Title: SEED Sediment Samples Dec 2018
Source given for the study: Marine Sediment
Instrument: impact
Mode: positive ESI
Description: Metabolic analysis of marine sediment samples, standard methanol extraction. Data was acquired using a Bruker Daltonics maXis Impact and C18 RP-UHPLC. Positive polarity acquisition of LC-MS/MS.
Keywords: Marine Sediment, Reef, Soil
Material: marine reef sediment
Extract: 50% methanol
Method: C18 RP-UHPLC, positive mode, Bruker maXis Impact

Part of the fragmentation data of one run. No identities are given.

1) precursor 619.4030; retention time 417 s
20-100%: 619.4037
0-5%: 419.2257

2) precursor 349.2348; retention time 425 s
20-100%: 349.2350
5-20%: 349.1840

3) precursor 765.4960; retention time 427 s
20-100%: 765.4979
0-5%: 226.9513,763.5071

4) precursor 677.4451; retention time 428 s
20-100%: 677.4435
0-5%: 90.9750,158.9621,200.9509,216.9215,226.9525,336.9319,349.2405

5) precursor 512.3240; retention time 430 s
20-100%: 512.3257
5-20%: 287.0663
0-5%: 510.7799

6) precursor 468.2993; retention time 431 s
20-100%: 468.2983
0-5%: 89.0602,145.1225,200.9509,262.9193

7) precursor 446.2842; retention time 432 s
20-100%: 446.2854
5-20%: 128.9557,443.2965,443.3392

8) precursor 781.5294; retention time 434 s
20-100%: 781.5300
0-5%: 128.9559,158.9633,226.9508,303.2346,738.0996,738.4365,749.4615

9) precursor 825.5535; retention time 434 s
20-100%: 825.5575
5-20%: 226.9512,693.4810,782.7932
0-5%: 132.9863,200.9521,216.9200,303.2338

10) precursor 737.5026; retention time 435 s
20-100%: 737.5026
0-5%: 133.0863,200.9520,216.9257,303.2356,330.9047,378.9151,694.4203

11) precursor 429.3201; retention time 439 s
20-100%: 429.3188
5-20%: 311.2957
0-5%: 158.9621,312.2972

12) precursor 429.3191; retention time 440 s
20-100%: 311.2937,429.3185
5-20%: 312.3004
0-5%: 158.9633
